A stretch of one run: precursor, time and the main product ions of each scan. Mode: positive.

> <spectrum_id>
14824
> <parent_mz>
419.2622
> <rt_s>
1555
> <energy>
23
Ion m/z                  RelativeIntensity (%)
-------------------------------------------------
79.0356                  49
93.1005                  49
172.8797                 54
192.8533                 47
202.0889                 100
237.8791                 48
297.9672                 48
312.7127                 44
341.0993                 51

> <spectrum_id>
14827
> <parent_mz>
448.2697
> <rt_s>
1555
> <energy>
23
Ion m/z                  RelativeIntensity (%)
-------------------------------------------------
66.9380                  100
79.9762                  87
120.8339                 98
200.9403                 87
259.0687                 98
308.1035                 92

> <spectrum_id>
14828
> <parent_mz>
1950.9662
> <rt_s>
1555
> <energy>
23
Ion m/z                  RelativeIntensity (%)
-------------------------------------------------
202.0889                 100
237.9516                 49
290.3524                 65
318.0117                 53
613.9509                 61
735.7773                 57
756.6812                 62
1540.6438                58
1770.2524                67

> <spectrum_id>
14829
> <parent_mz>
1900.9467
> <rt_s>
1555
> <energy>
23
Ion m/z                  RelativeIntensity (%)
-------------------------------------------------
196.6246                 84
198.3069                 82
243.1446                 76
270.3656                 71
291.1448                 79
357.5275                 76
400.4075                 83
446.5552                 100
485.1865                 83
761.2726                 81

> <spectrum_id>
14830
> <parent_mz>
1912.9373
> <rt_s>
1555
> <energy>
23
Ion m/z                  RelativeIntensity (%)
-------------------------------------------------
181.7654                 84
199.7655                 87
506.9011                 89
556.0380                 83
722.9476                 96
861.4128                 84
1228.9797                100
1596.2284                96

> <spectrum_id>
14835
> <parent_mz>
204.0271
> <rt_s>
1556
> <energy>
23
Ion m/z                  RelativeIntensity (%)
-------------------------------------------------
53.0779                  15
72.0785                  16
117.8544                 15
159.9751                 17
173.8897                 14
204.0271                 100

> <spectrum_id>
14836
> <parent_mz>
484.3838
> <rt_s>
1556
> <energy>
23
Ion m/z                  RelativeIntensity (%)
-------------------------------------------------
51.5487                  83
61.3128                  93
97.2635                  96
103.2094                 84
132.5122                 78
139.5350                 99
148.2174                 100
155.2954                 91
241.7083                 79
251.6016                 83
294.0353                 98
440.1636                 88

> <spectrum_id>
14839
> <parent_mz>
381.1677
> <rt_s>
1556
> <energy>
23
Ion m/z                  RelativeIntensity (%)
-------------------------------------------------
52.8236                  6
54.4445                  6
55.4224                  6
55.5162                  7
63.5692                  6
93.5017                  5
121.1531                 6
168.6464                 6
180.5378                 8
208.3918                 6
225.0802                 6
381.1674                 100

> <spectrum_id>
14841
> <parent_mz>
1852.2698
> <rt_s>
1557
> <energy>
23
Ion m/z                  RelativeIntensity (%)
-------------------------------------------------
201.8262                 100
303.2928                 96
306.3927                 85
408.7015                 87
471.3686                 93
609.9694                 93
846.0217                 93
942.2344                 95

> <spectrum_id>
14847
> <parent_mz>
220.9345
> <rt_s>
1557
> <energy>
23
Ion m/z                  RelativeIntensity (%)
-------------------------------------------------
76.1045                  19
90.9767                  100
182.0564                 20

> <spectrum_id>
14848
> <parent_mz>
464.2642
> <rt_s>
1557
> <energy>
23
Ion m/z                  RelativeIntensity (%)
-------------------------------------------------
169.0601                 46
202.0889                 100
215.8923                 48
313.0646                 49

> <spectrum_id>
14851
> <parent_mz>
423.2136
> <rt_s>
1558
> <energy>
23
Ion m/z                  RelativeIntensity (%)
-------------------------------------------------
206.0303                 7
306.1182                 8
331.4041                 7
334.2488                 7
400.2771                 7
416.2960                 8
423.2136                 100

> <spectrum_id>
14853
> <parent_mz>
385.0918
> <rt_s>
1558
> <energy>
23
Ion m/z                  RelativeIntensity (%)
-------------------------------------------------
57.9368                  13
60.5223                  16
81.3308                  13
92.6983                  12
385.0919                 100

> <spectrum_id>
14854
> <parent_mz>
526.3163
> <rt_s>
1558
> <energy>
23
Ion m/z                  RelativeIntensity (%)
-------------------------------------------------
71.0059                  92
118.0979                 90
152.8235                 99
174.9785                 98
209.2546                 87
342.6605                 100
427.3333                 93

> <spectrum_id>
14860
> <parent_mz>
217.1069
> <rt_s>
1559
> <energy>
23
Ion m/z                  RelativeIntensity (%)
-------------------------------------------------
76.0693                  26
114.9550                 20
155.0707                 36
217.1066                 100

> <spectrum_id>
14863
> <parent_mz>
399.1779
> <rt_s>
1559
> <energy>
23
Ion m/z                  RelativeIntensity (%)
-------------------------------------------------
58.0614                  3
172.0191                 2
172.8476                 3
204.8736                 2
399.1775                 100

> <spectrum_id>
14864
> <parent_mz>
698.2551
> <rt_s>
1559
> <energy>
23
Ion m/z                  RelativeIntensity (%)
-------------------------------------------------
125.8771                 39
239.0948                 55
263.0641                 42
264.0595                 40
295.1039                 100
351.7786                 42
369.1217                 73

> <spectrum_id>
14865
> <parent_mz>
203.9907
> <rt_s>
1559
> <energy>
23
Ion m/z                  RelativeIntensity (%)
-------------------------------------------------
61.9177                  13
111.9522                 13
176.1517                 14
177.9189                 14
198.1367                 14
203.9903                 100

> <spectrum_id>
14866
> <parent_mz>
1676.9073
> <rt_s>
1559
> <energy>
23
Ion m/z                  RelativeIntensity (%)
-------------------------------------------------
169.9074                 66
170.3917                 72
181.2383                 90
203.0480                 73
207.0097                 79
285.4357                 74
314.6845                 74
381.5926                 89
486.8916                 74
1077.7775                100
1255.9906                80

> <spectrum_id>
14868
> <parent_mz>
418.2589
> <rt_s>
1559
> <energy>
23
Ion m/z                  RelativeIntensity (%)
-------------------------------------------------
57.0856                  81
87.9394                  81
158.1897                 80
165.9693                 100
281.2780                 83
370.7403                 90

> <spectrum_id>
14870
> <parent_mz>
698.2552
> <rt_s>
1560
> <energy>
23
Ion m/z                  RelativeIntensity (%)
-------------------------------------------------
76.9955                  67
77.1028                  88
171.7888                 71
193.7845                 82
197.9506                 69
262.1610                 77
385.2029                 79
546.4636                 100

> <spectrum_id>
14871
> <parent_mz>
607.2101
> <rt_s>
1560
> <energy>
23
Ion m/z                  RelativeIntensity (%)
-------------------------------------------------
69.1047                  77
70.7986                  80
71.5361                  81
72.5274                  75
80.2747                  80
88.9784                  100
89.5473                  87
90.3080                  81
94.6766                  88
145.2695                 88
379.0601                 78

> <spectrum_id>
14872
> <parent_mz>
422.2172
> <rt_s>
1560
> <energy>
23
Ion m/z                  RelativeIntensity (%)
-------------------------------------------------
57.9519                  87
95.0676                  92
165.0701                 89
196.1899                 100
211.1412                 97
238.8200                 93
246.7541                 91
348.0521                 100
365.7892                 99
400.0867                 93
419.2143                 98

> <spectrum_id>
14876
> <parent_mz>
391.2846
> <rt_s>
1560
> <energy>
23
Ion m/z                  RelativeIntensity (%)
-------------------------------------------------
51.7843                  88
54.0147                  89
56.8407                  88
73.5829                  91
74.6776                  85
81.0045                  85
102.6101                 89
113.4052                 89
114.2513                 100
122.8394                 83
262.4571                 86

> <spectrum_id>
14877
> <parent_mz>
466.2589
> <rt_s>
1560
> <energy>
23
Ion m/z                  RelativeIntensity (%)
-------------------------------------------------
52.0459                  91
54.4804                  81
83.1273                  92
84.6175                  88
103.8137                 85
104.1663                 79
120.1947                 79
140.3111                 77
142.6561                 77
157.5762                 80
157.6696                 90
161.9612                 88
265.5024                 81
408.8875                 100

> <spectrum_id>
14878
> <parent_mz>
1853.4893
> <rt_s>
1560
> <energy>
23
Ion m/z                  RelativeIntensity (%)
-------------------------------------------------
161.3197                 87
194.3047                 84
220.1221                 78
221.4146                 84
222.9131                 73
227.8547                 81
250.6087                 98
297.2411                 96
317.4605                 76
677.8113                 95
740.6686                 98
1771.0341                100

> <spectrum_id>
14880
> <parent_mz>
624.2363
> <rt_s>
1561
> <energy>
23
Ion m/z                  RelativeIntensity (%)
-------------------------------------------------
88.9780                  91
134.0494                 66
302.3472                 62
369.1195                 100
418.0174                 67
419.3203                 68

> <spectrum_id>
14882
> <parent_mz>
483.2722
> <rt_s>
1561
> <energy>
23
Ion m/z                  RelativeIntensity (%)
-------------------------------------------------
86.9208                  15
170.0645                 15
193.0153                 14
203.0856                 76
483.2722                 100

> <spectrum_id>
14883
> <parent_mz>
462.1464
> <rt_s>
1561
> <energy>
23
Ion m/z                  RelativeIntensity (%)
-------------------------------------------------
64.7159                  86
65.3020                  86
66.2608                  91
129.5871                 86
176.6004                 100
177.5058                 89
178.0729                 77
334.7007                 86
397.6295                 86

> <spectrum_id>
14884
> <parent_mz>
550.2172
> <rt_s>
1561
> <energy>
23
Ion m/z                  RelativeIntensity (%)
-------------------------------------------------
66.0810                  92
92.9282                  89
115.1371                 79
160.0956                 100
354.7162                 88
539.6604                 94

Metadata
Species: Homo sapiens
Acquired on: Thermo Orbitrap Exploris 240
Preparation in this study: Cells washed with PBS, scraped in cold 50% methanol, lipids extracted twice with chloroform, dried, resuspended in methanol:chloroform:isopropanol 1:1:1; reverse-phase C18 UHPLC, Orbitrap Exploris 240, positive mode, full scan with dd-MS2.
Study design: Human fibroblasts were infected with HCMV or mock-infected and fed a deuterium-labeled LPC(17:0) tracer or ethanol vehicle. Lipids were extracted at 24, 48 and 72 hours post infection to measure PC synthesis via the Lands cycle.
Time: 24 hours post infection
Material: cultured fibroblast cells
Treatment: HCMV infection (TB40/E-GFP)
Strain: HFF-hTERT fibroblasts
Study: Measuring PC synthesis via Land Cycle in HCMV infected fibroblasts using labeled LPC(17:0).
